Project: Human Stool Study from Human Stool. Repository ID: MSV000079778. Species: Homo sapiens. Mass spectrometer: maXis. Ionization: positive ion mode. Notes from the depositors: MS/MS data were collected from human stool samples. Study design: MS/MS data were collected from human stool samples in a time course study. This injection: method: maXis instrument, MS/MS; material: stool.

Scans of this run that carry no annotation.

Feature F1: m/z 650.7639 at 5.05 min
310.6963 <60>  355.8987 <70>  392.9211 <70>  401.2591 <68>  438.2799 <100>  445.9654 <64>  474.3111 <94>  474.6538 <82>  474.9884 <60>  475.3084 <89>

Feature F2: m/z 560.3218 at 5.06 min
133.0884 <9>  144.0797 <8>  166.0936 <6>  177.1159 <6>  178.1193 <2>  221.1416 <2>  557.3145 <5>  557.8163 <5>  558.3229 <3>  560.3223 <100>

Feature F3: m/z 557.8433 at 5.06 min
117.0962 <18>  122.0681 <17>  124.0821 <19>  133.0885 <100>  144.0786 <58>  166.0934 <66>  177.1151 <61>  180.1047 <18>  221.1404 <31>  331.1791 <15>

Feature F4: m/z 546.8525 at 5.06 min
102.0703 <13>  124.0825 <16>  133.0879 <100>  144.0806 <29>  146.0995 <10>  166.0923 <16>  177.1147 <84>  180.1084 <10>  221.1434 <21>  240.1120 <17>

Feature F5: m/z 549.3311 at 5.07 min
102.0702 <18>  133.0884 <100>  134.0918 <15>  144.0791 <27>  146.0971 <13>  166.0934 <33>  177.1158 <63>  178.1212 <16>  221.1419 <31>  435.2238 <13>

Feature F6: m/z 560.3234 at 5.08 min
133.0879 <15>  144.0788 <4>  166.0918 <4>  177.1151 <6>  180.1068 <3>  221.1458 <2>  419.2224 <3>  557.3123 <4>  557.8187 <5>  560.3218 <100>

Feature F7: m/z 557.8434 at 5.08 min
102.0704 <17>  133.0888 <73>  144.0799 <100>  155.0997 <19>  166.0930 <36>  177.1157 <59>  180.1032 <22>  188.1076 <47>  221.1424 <30>  265.1722 <17>

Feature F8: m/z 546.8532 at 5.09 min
102.0690 <19>  133.0895 <100>  144.0795 <28>  146.0981 <9>  166.0947 <12>  177.1160 <79>  180.1026 <13>  188.1074 <10>  221.1402 <10>  240.1105 <12>

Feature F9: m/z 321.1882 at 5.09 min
108.0831 <52>  126.0940 <26>  136.0788 <52>  150.0947 <100>  168.1053 <52>  169.1082 <10>  178.0900 <34>  196.1017 <16>  261.1664 <12>  275.1783 <11>

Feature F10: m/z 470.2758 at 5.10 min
126.0954 <4>  166.0891 <13>  178.0886 <5>  180.1048 <11>  285.1660 <8>  344.1806 <10>  345.1888 <100>  346.1914 <20>  347.1908 <4>  470.2766 <54>

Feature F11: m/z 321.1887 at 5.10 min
108.0837 <81>  126.0947 <24>  136.0792 <67>  150.0948 <100>  168.1048 <89>  169.1073 <11>  178.0898 <47>  194.1220 <12>  196.1020 <32>  233.1683 <13>

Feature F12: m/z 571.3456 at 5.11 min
102.0704 <11>  124.0819 <16>  133.0893 <100>  134.0908 <12>  144.0803 <57>  155.1028 <15>  166.0927 <27>  177.1160 <84>  188.1081 <15>  221.1436 <26>

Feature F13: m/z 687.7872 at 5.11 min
355.8977 <69>  379.2435 <68>  392.9217 <62>  401.2601 <98>  438.2812 <76>  483.3243 <76>  483.9790 <61>  511.3416 <92>  511.6743 <100>  521.3409 <67>

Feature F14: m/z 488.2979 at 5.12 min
110.0721 <6>  178.1016 <33>  180.1072 <13>  181.1063 <5>  184.1136 <11>  196.1120 <100>  197.1158 <12>  345.1528 <4>  488.2984 <30>

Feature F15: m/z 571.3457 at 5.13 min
102.0701 <11>  124.0833 <14>  133.0890 <100>  144.0800 <48>  155.1023 <8>  166.0926 <24>  177.1162 <58>  188.1071 <15>  221.1414 <15>  569.3273 <9>

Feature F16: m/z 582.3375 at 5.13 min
102.0702 <2>  133.0886 <7>  144.0798 <5>  166.0929 <2>  177.1156 <7>  188.1070 <2>  221.1428 <2>  579.3256 <4>  579.8288 <5>  582.3374 <100>

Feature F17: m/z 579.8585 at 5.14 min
133.0887 <100>  144.0807 <53>  155.1015 <11>  166.0929 <28>  177.1162 <64>  180.1073 <15>  188.1080 <20>  221.1431 <24>  379.2458 <11>  569.3280 <12>

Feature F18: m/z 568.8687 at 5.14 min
102.0702 <22>  133.0890 <100>  144.0793 <45>  166.0942 <21>  177.1153 <84>  180.1066 <12>  188.1092 <12>  221.1435 <18>  523.2811 <10>  567.3133 <13>

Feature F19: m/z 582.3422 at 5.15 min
102.0689 <4>  124.0834 <7>  133.0896 <22>  144.0787 <8>  166.0942 <5>  177.1160 <14>  221.1459 <3>  579.3252 <8>  579.8303 <5>  582.3361 <100>

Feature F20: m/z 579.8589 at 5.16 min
102.0697 <30>  133.0892 <100>  144.0808 <23>  146.0972 <16>  155.1017 <15>  166.0934 <26>  177.1170 <51>  180.1061 <13>  188.1085 <11>  221.1438 <16>

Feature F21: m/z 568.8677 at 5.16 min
124.0823 <28>  131.0735 <18>  133.0891 <100>  144.0821 <40>  155.1026 <23>  166.0936 <36>  177.1167 <75>  180.1057 <20>  221.1427 <38>  272.1861 <26>

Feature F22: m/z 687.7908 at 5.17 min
364.2370 <90>  379.2468 <70>  401.2609 <59>  429.9430 <60>  434.7859 <74>  438.2867 <100>  475.3077 <97>  483.3234 <58>  511.3439 <54>  511.6750 <86>

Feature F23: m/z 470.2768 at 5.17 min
126.0939 <6>  166.0912 <9>  180.1073 <13>  194.0865 <5>  285.1681 <8>  344.1804 <9>  345.1890 <100>  346.1921 <27>  347.1860 <5>  470.2754 <77>

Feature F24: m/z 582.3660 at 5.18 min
102.0696 <34>  124.0834 <28>  133.0890 <100>  134.0929 <7>  146.0975 <14>  155.1014 <17>  166.0932 <7>  177.1156 <45>  180.1046 <8>  221.1439 <7>

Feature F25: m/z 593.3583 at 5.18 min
102.0699 <16>  124.0823 <16>  133.0887 <100>  134.0912 <11>  144.0798 <41>  155.1010 <12>  166.0933 <34>  177.1158 <89>  188.1077 <14>  221.1434 <19>

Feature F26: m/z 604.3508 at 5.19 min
133.0892 <8>  144.0797 <7>  166.0932 <3>  177.1154 <6>  188.1062 <2>  221.1439 <2>  601.3416 <3>  601.8423 <4>  602.3431 <2>  604.3496 <100>

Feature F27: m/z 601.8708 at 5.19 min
102.0693 <12>  133.0890 <100>  144.0799 <91>  155.1004 <11>  166.0929 <53>  177.1160 <88>  188.1062 <19>  210.1171 <23>  221.1433 <26>  265.1694 <17>

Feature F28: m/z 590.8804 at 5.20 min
102.0700 <15>  124.0821 <12>  133.0884 <100>  134.0934 <10>  144.0793 <50>  155.1012 <17>  166.0924 <22>  177.1154 <67>  188.1052 <14>  221.1437 <23>

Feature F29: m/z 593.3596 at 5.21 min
102.0692 <11>  133.0894 <100>  134.0898 <10>  144.0809 <41>  166.0930 <22>  177.1159 <56>  178.1203 <8>  188.1072 <10>  221.1440 <12>  563.3364 <12>

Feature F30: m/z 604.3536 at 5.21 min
102.0698 <4>  124.0833 <3>  133.0888 <21>  144.0799 <8>  166.0926 <5>  177.1157 <16>  221.1434 <5>  601.3408 <7>  601.8447 <5>  604.3505 <100>
